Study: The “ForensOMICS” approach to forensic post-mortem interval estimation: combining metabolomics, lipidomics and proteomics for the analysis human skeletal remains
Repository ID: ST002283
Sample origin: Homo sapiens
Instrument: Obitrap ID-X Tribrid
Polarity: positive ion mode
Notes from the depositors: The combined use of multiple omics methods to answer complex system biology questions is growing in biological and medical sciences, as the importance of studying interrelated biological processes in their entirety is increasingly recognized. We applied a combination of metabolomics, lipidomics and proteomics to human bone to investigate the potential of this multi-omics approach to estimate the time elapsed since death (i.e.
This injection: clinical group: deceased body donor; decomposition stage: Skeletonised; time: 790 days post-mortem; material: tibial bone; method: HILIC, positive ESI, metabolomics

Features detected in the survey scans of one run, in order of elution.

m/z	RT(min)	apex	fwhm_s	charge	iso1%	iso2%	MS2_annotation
126.054	0.40	7.5e5	24	-	-	-	C6H8NO2+
144.982	0.57	5.6e5	93	1	5	-
126.054	0.95	6.0e5	2	-	-	-	C6H8NO2+
126.054	1.35	6.3e5	10	-	-	-	C6H8NO2+
126.054	1.51	6.1e5	13	-	-	-	C6H8NO2+
721.504	1.59	2.1e7	3	1	47	12
708.509	1.59	1.3e7	6	1	48	13
750.404	1.59	1.2e6	6	1	62	48
814.637	1.59	8.4e5	3	1	47	-
758.219	1.59	8.3e5	4	1	64	51
944.736	1.59	5.1e5	3	1	61	-
792.603	1.59	4.7e5	3	1	56	21
736.540	1.59	3.3e5	3	1	63	16
842.668	1.59	3.1e5	4	1	51	-
832.237	1.59	3.0e5	4	-	-	-
610.182	1.60	1.8e6	6	-	-	-
684.200	1.60	1.7e6	5	1	54	47
648.460	1.60	1.2e6	5	-	-	-
972.768	1.60	1.2e6	9	1	63	-
685.433	1.60	7.0e5	6	1	49	-
934.637	1.60	5.0e5	6	1	51	19
611.183	1.63	1.0e6	6	-	-	-
680.478	1.64	2.2e7	6	1	48	12
663.452	1.64	1.9e7	6	1	45	10
647.457	1.64	2.7e6	5	-	-	-
536.164	1.64	1.7e6	6	1	49	26
612.181	1.64	7.3e5	6	1	45	-
830.632	1.64	3.6e5	4	1	57	-
649.464	1.64	3.0e5	5	-	-	-
586.436	1.65	4.5e5	6	-	-	-
698.575	1.66	1.0e6	6	1	38	-
610.523	1.66	9.8e5	6	-	-	-
566.497	1.66	7.1e5	5	1	39	-
756.618	1.66	5.3e5	5	1	41	-
668.565	1.66	5.1e5	5	1	34	-
712.591	1.66	5.0e5	5	1	48	-
624.539	1.66	3.7e5	6	1	35	-
844.668	1.66	3.1e5	6	-	-	-
726.570	1.66	3.1e5	6	1	42	-
672.502	1.67	5.9e5	6	1	59	-
433.388	1.67	5.0e5	5	1	27	-
582.492	1.70	1.9e6	5	1	39	9
538.466	1.70	1.7e6	5	1	32	-
626.518	1.70	1.6e6	5	1	42	9
464.429	1.70	1.5e6	3	1	24	-
494.440	1.70	1.5e6	5	1	36	-
375.346	1.70	1.3e6	5	1	24	-
670.544	1.70	1.1e6	4	1	46	-
654.549	1.70	9.9e5	6	1	42	-
361.330	1.70	9.2e5	4	1	19	-
419.372	1.70	8.6e5	5	1	23	-
742.602	1.70	8.6e5	6	1	44	10
898.767	1.70	8.1e5	5	1	58	16
510.435	1.70	7.9e5	5	1	23	-
450.414	1.70	7.7e5	5	-	-	-
420.404	1.70	7.4e5	5	1	23	-
674.460	1.70	6.7e5	4	1	47	14
422.383	1.70	6.6e5	5	1	20	-
688.497	1.70	6.3e5	4	-	-	-
786.628	1.70	5.9e5	6	1	42	-
405.357	1.70	5.6e5	4	1	19	-
548.406	1.70	5.0e5	6	-	-	-
800.643	1.70	4.2e5	6	-	-	-
499.396	1.70	4.1e5	3	1	36	-
587.447	1.70	3.9e5	4	-	-	-
447.403	1.70	3.8e5	4	-	-	-
870.736	1.70	3.8e5	7	1	56	-
902.673	1.70	3.8e5	3	1	47	-
403.377	1.70	3.8e5	5	-	-	-
538.517	1.70	3.5e5	3	-	-	-
742.565	1.70	3.3e5	5	1	38	-
874.642	1.70	3.3e5	5	-	-	-
858.648	1.70	3.3e5	6	1	56	-
611.526	1.70	3.1e5	5	-	-	-
508.455	1.71	2.3e6	5	1	35	6
338.340	1.71	1.1e6	4	1	23	-	C22H44NO+
466.409	1.71	8.8e5	5	1	28	-
392.373	1.71	7.3e5	4	1	29	-
714.570	1.71	6.5e5	3	1	42	-
391.341	1.71	3.3e5	6	-	-	-
485.288	1.72	8.6e6	5	1	32	6	C29H41O6+
502.315	1.72	8.0e6	5	1	31	6
552.481	1.72	2.8e6	6	1	36	6
267.171	1.72	2.2e6	5	1	13	-
480.424	1.72	2.0e6	6	1	34	7
436.398	1.72	1.5e6	6	1	30	-
530.346	1.72	1.3e6	6	1	40	9
651.471	1.72	1.2e6	6	1	65	16
173.460	1.72	8.3e5	2	-	-	-
408.367	1.72	5.9e5	6	-	-	-
211.109	1.72	5.5e5	5	-	-	-
669.481	1.72	5.3e5	5	1	55	-
926.798	1.72	5.2e5	9	1	55	22
441.354	1.72	4.6e5	5	1	26	-
337.200	1.72	4.3e5	5	1	25	-
347.315	1.72	4.2e5	6	-	-	-
758.596	1.72	3.8e5	5	1	39	-
228.195	1.72	3.7e5	4	-	-	-
592.933	1.72	3.7e5	6	-	-	-
471.365	1.72	3.4e5	3	-	-	-
918.668	1.72	3.4e5	6	1	57	-
556.403	1.72	3.4e5	7	-	-	-
378.357	1.72	3.3e5	6	-	-	-
601.463	1.73	1.1e6	3	1	30	-
529.406	1.73	9.4e5	5	1	31	-
645.489	1.73	9.0e5	3	1	48	-
354.336	1.73	8.9e5	5	1	24	-
557.437	1.73	8.3e5	5	1	28	-
554.461	1.73	5.7e5	6	-	-	-
733.542	1.73	4.5e5	6	-	-	-
543.421	1.73	4.2e5	4	1	36	-
548.908	1.73	3.5e5	6	-	-	-
574.435	1.73	3.4e5	3	-	-	-
570.921	1.73	3.4e5	6	-	-	-
631.473	1.73	3.1e5	3	-	-	-
684.560	1.76	8.2e6	5	1	39	9
543.341	1.76	8.2e6	5	1	39	8
640.534	1.76	6.5e6	6	1	41	9
612.502	1.76	4.8e6	5	-	-	-
596.507	1.76	4.8e6	5	1	36	8
438.378	1.76	4.1e6	5	1	28	-
568.476	1.76	3.9e6	6	1	39	7
524.450	1.76	3.1e6	6	1	34	6
394.352	1.76	2.9e6	5	1	19	-
333.299	1.76	2.0e6	4	1	17	-
377.325	1.76	1.6e6	5	1	18	-
350.325	1.76	1.5e6	4	1	21	21
319.283	1.76	1.4e6	5	1	15	-
380.336	1.76	1.3e6	5	1	27	-
496.419	1.76	1.1e6	4	1	26	-
363.309	1.76	9.8e5	4	1	20	-
443.334	1.76	8.5e5	2	-	-	-
452.393	1.76	8.4e5	6	1	30	-
336.310	1.76	8.3e5	5	1	20	-
305.267	1.76	7.7e5	5	1	18	-
658.471	1.76	6.9e5	7	-	-	-
412.389	1.76	6.7e5	2	1	19	-
336.325	1.76	6.6e5	7	-	-	-
399.307	1.76	6.3e5	2	1	25	-
636.458	1.76	6.3e5	7	2	74	-
151.096	1.76	6.3e5	6	-	-	-
614.445	1.76	6.0e5	9	2	95	-
570.419	1.76	5.9e5	9	-	-	-
600.430	1.76	5.3e5	5	2	47	-
425.366	1.76	5.2e5	5	-	-	-
578.416	1.76	5.1e5	9	2	55	-
592.432	1.76	4.9e5	7	-	-	-
487.359	1.76	4.7e5	3	-	-	-
622.442	1.76	4.6e5	5	-	-	-
507.270	1.76	4.1e5	3	-	-	-
680.986	1.76	4.1e5	6	-	-	-
364.341	1.76	4.0e5	7	-	-	-
526.393	1.76	4.0e5	10	-	-	-
496.383	1.76	4.0e5	5	-	-	-
370.295	1.76	4.0e5	6	1	24	-
742.508	1.76	3.9e5	5	-	-	-
614.509	1.76	3.7e5	5	-	-	-
598.487	1.76	3.6e5	5	-	-	-
429.318	1.76	3.6e5	2	-	-	-
277.127	1.76	3.5e5	5	-	-	-
322.294	1.76	3.4e5	5	-	-	-
727.534	1.76	3.4e5	2	-	-	-
385.292	1.76	3.3e5	2	-	-	-
355.282	1.76	3.1e5	3	-	-	-
283.262	1.77	6.0e5	6	1	21	-
307.247	1.77	3.8e5	5	-	-	-
126.054	1.78	6.0e5	9	-	-	-	C6H8NO2+
328.320	1.79	4.4e5	5	-	-	-
658.973	1.79	3.8e5	6	-	-	-
335.278	1.79	3.5e5	4	-	-	-
772.612	1.80	1.1e7	6	1	42	11
728.586	1.80	8.9e6	5	1	42	10
744.581	1.80	7.0e6	5	1	43	9
700.555	1.80	6.4e6	6	1	40	8
656.529	1.80	5.1e6	6	1	40	10
526.430	1.80	3.9e6	5	1	24	4
482.404	1.80	3.6e6	5	1	29	5
570.456	1.80	3.4e6	5	1	32	9
512.414	1.80	2.2e6	4	1	23	-
342.299	1.80	2.1e6	5	1	21	-	C20H40NO3+
468.388	1.80	1.9e6	5	1	32	-
424.362	1.80	1.7e6	5	-	-	-
613.506	1.80	1.6e6	5	-	-	-
291.252	1.80	1.1e6	5	1	22	-
790.613	1.80	8.3e5	5	1	18	-
540.445	1.80	7.6e5	5	1	31	-
249.205	1.80	6.7e5	4	1	20	-
584.471	1.80	6.4e5	6	1	27	-
628.497	1.80	5.9e5	5	1	38	-
702.497	1.80	5.6e5	4	2	70	-
400.353	1.80	5.2e5	5	-	-	-
724.511	1.80	4.9e5	2	2	61	-
644.456	1.80	4.2e5	7	2	73	-
308.278	1.80	3.9e5	5	-	-	-
716.435	1.80	3.9e5	5	1	52	-
628.461	1.80	3.9e5	2	-	-	-
584.435	1.80	3.7e5	6	-	-	-
540.409	1.80	3.4e5	6	-	-	-
860.664	1.81	1.3e7	5	1	48	16
816.638	1.81	1.2e7	5	1	46	16
556.440	1.81	1.9e6	5	-	-	-
173.460	1.81	1.5e6	3	-	-	-
192.138	1.81	8.7e5	4	1	15	-	DEET, C12H17NO [M+H]+
300.289	1.81	6.6e5	5	1	19	-	Palmitoylethanolamide, C18H37NO2 [M+H]+
746.524	1.81	4.8e5	3	2	54	-
532.383	1.81	3.5e5	5	-	-	-
314.268	1.81	3.3e5	5	-	-	-	C18H36NO3+
904.690	1.84	1.5e7	6	1	51	17
483.375	1.84	1.1e7	6	2	52	-
832.633	1.84	8.4e6	6	1	49	13
788.607	1.84	8.4e6	5	1	47	-
395.362	1.84	3.3e6	5	1	27	-
614.482	1.84	3.0e6	5	1	35	-
658.508	1.84	2.4e6	5	1	29	6
600.466	1.84	1.5e6	5	-	-	-
702.534	1.84	1.4e6	6	1	44	10
644.492	1.84	1.1e6	6	-	-	-
453.415	1.84	9.1e5	4	1	20	-
672.524	1.84	5.8e5	5	-	-	-
760.460	1.84	5.2e5	5	1	43	-
666.469	1.84	4.2e5	7	-	-	-
804.486	1.84	4.2e5	7	1	63	-
568.346	1.84	4.1e5	6	-	-	-
229.198	1.84	4.1e5	5	-	-	-
768.536	1.84	4.0e5	5	2	55	-
848.513	1.84	4.0e5	8	1	46	-
293.195	1.84	3.8e5	5	-	-	-
716.550	1.84	3.8e5	6	1	46	-
576.409	1.84	3.3e5	6	-	-	-
279.231	1.84	3.3e5	8	-	-	-
275.199	1.84	3.2e5	5	-	-	-	C18H27O2+
948.716	1.85	1.1e7	7	1	54	19
876.659	1.85	7.7e6	8	1	58	14
474.862	1.85	6.2e5	6	2	73	-
747.564	1.85	3.4e5	4	-	-	-
659.981	1.86	1.2e7	6	-	-	-
661.486	1.86	5.3e5	5	-	-	-
344.225	1.86	3.6e5	6	-	-	-
760.575	1.86	3.4e5	7	1	31	-
228.195	1.87	2.4e6	6	-	-	-
279.092	1.88	3.2e5	8	-	-	-
527.401	1.89	3.9e7	6	2	61	-
505.388	1.89	2.8e7	6	2	55	-
681.492	1.89	1.8e7	5	2	74	-
659.479	1.89	1.7e7	5	1	28	-
703.505	1.89	1.6e7	4	2	77	-
725.518	1.89	1.3e7	4	2	80	-
623.450	1.89	1.1e7	5	2	70	-
645.464	1.89	1.0e7	4	2	74	-
992.742	1.89	1.0e7	8	1	54	19
667.477	1.89	8.7e6	4	2	76	-
920.685	1.89	7.9e6	7	1	51	18
469.360	1.89	5.4e6	8	2	56	-
660.984	1.89	1.7e6	5	-	-	-
437.373	1.89	1.1e6	6	-	-	-
746.560	1.89	1.0e6	7	-	-	-
496.875	1.89	8.5e5	7	2	54	-
688.518	1.89	8.0e5	6	-	-	-
602.942	1.89	7.4e5	5	-	-	-
732.545	1.89	5.8e5	4	-	-	-
656.399	1.89	5.6e5	6	-	-	-
612.372	1.89	5.1e5	5	1	29	-
518.888	1.90	7.9e5	7	1	29	-
482.859	1.90	6.9e5	6	-	-	-
460.847	1.90	5.3e5	6	2	54	-
964.711	1.91	6.5e6	4	1	55	17
533.716	1.91	1.7e6	3	3	70	-
790.586	1.91	7.1e5	3	-	-	-
700.425	1.91	3.8e5	7	-	-	-
519.041	1.91	3.4e5	4	3	80	-
571.427	1.91	5.8e7	3	2	61	-
549.414	1.91	4.7e7	4	2	63	-
513.385	1.91	2.3e7	4	2	61	-
491.373	1.91	1.3e7	6	2	58	-
747.531	1.91	9.0e6	4	2	80	-
769.544	1.91	7.0e6	4	2	85	-
689.490	1.91	6.5e6	3	2	72	-
711.503	1.91	5.7e6	3	2	79	-
791.557	1.91	4.6e6	4	2	87	-
733.516	1.91	4.5e6	3	2	73	-
755.529	1.91	3.0e6	5	2	68	-
813.570	1.91	2.4e6	5	2	117	-
836.085	1.91	1.4e6	6	1	25	-
562.913	1.91	6.1e5	6	-	-	-
629.469	1.91	3.8e5	7	-	-	-
834.612	1.91	3.8e5	4	-	-	-
477.357	1.91	3.0e5	7	-	-	-
535.398	1.92	2.3e7	5	2	58	-
548.391	1.92	2.1e6	4	3	103	-
563.066	1.92	1.7e6	5	3	82	-
207.158	1.92	1.6e6	4	1	12	-	C10H23O4+
777.541	1.92	1.4e6	7	2	109	-
540.900	1.92	8.7e5	5	2	46	-
836.586	1.92	5.7e5	5	2	62	-
504.873	1.92	5.5e5	5	-	-	-
151.096	1.92	4.0e5	6	-	-	-
593.440	1.93	4.6e7	5	2	66	-
524.373	1.93	7.6e5	6	3	72	-
584.927	1.93	6.5e5	6	-	-	-
548.899	1.93	4.5e5	5	-	-	-
526.885	1.93	4.0e5	3	-	-	-
499.370	1.94	4.1e5	6	-	-	-
607.428	1.95	6.6e5	6	3	101	-
470.350	1.95	3.4e5	3	-	-	-
577.742	1.96	1.4e6	5	3	113	-
835.583	1.96	1.2e6	6	-	-	-
857.596	1.96	1.1e6	5	2	64	-
553.723	1.96	9.2e5	4	3	88	-
539.048	1.96	8.1e5	4	3	121	-
568.398	1.96	6.2e5	4	3	138	-
570.912	1.96	4.4e5	3	-	-	-
583.074	1.96	3.8e5	5	-	-	-
637.466	1.97	1.1e8	3	2	71	-
615.453	1.97	8.5e7	3	2	64	-
601.437	1.97	5.3e7	3	2	64	-
579.424	1.97	5.2e7	3	2	69	-
557.411	1.97	3.2e7	5	2	64	-
592.417	1.97	1.5e6	3	3	87	-
821.568	1.97	1.0e6	3	2	56	-
628.953	1.97	8.3e5	3	2	61	-
799.554	1.97	8.2e5	5	2	115	-
563.736	1.97	7.7e5	6	-	-	-
543.396	1.97	7.3e5	5	2	69	-
583.408	1.97	6.8e5	5	-	-	-
592.924	1.97	6.6e5	5	-	-	-
843.580	1.97	6.0e5	3	2	81	-
901.622	1.97	5.4e5	5	2	64	-
651.119	1.97	5.4e5	3	-	-	-
309.226	1.97	5.3e5	4	-	-	-
744.451	1.97	5.3e5	7	-	-	-
879.608	1.97	5.3e5	4	2	133	-
521.383	1.97	4.7e5	4	2	94	-
673.493	1.97	4.5e5	2	2	74	-
866.095	1.97	3.7e5	3	-	-	-
598.084	1.97	3.6e5	5	-	-	-
696.009	1.97	3.6e5	3	-	-	-
659.479	1.98	8.3e7	3	2	75	-
173.461	1.98	1.6e6	8	-	-	-
607.093	1.98	1.0e6	4	-	-	-
621.768	1.98	7.8e5	3	3	82	-
593.086	1.98	7.6e5	6	-	-	-
606.940	1.98	5.6e5	5	-	-	-
788.476	1.98	5.1e5	8	-	-	-
258.205	1.98	4.2e5	5	-	-	-	C14H28NO3+
832.503	1.98	3.4e5	7	-	-	-
251.184	1.99	1.0e6	5	-	-	-
650.966	1.99	7.3e5	4	2	70	-
565.410	1.99	6.6e5	5	2	88	-
636.778	1.99	5.2e5	4	-	-	-
681.492	2.00	8.0e7	4	2	72	-
623.450	2.00	4.5e7	3	2	64	-
326.377	2.00	4.1e6	5	1	22	-
126.054	2.00	7.1e5	14	-	-	-	C6H8NO2+
645.464	2.01	3.5e7	4	2	72	-
672.978	2.01	5.6e5	5	2	125	-
703.505	2.02	5.3e7	4	2	80	-
173.459	2.02	9.1e5	3	-	-	-
587.422	2.02	8.2e5	3	2	42	-
694.992	2.02	7.6e5	3	-	-	-
597.749	2.02	5.4e5	5	-	-	-
227.163	2.02	3.8e5	5	-	-	-	C13H23O3+
667.477	2.03	3.0e7	3	2	72	-
609.435	2.03	6.9e5	4	2	82	-
725.518	2.04	4.5e7	4	2	82	-
658.965	2.04	4.1e5	5	-	-	-
689.489	2.05	2.6e7	5	2	73	-
680.978	2.05	3.3e5	5	-	-	-
747.531	2.06	3.7e7	5	2	81	-
631.448	2.06	8.0e5	3	2	44	-
717.509	2.06	5.1e5	4	-	-	-
513.320	2.06	3.5e5	5	2	40	-
739.017	2.06	3.4e5	3	-	-	-
653.963	2.07	3.8e5	5	-	-	-
528.375	2.07	4.7e5	5	3	67	-
769.544	2.09	3.3e7	5	2	88	-
711.503	2.09	2.4e7	5	2	73	-
533.716	2.09	1.5e7	3	3	95	-
519.041	2.09	4.3e6	4	3	70	-
510.366	2.09	9.9e5	3	-	-	-
791.557	2.10	4.0e7	3	2	86	-
733.516	2.10	3.2e7	3	2	78	-
226.179	2.10	2.9e6	3	1	13	-
244.190	2.10	9.8e5	4	1	16	-	C13H26NO3+
675.474	2.10	8.7e5	2	2	73	-
653.462	2.10	4.9e5	5	-	-	-
453.368	2.10	3.7e5	3	1	46	-
535.333	2.10	3.5e5	4	-	-	-
813.570	2.10	3.8e7	2	2	87	-
755.529	2.10	3.8e7	3	2	81	-
777.542	2.10	2.6e7	4	2	87	-
548.392	2.10	2.4e7	3	3	93	-
835.583	2.10	2.3e7	5	2	90	-
509.697	2.10	2.6e6	2	-	-	-
697.488	2.10	9.9e5	3	2	68	-
719.501	2.10	8.2e5	3	2	87	-
528.040	2.10	6.3e5	5	-	-	-
266.172	2.10	5.9e5	3	-	-	-
557.346	2.10	4.3e5	2	-	-	-
518.697	2.10	4.0e5	4	-	-	-
827.584	2.10	3.2e5	4	2	76	-
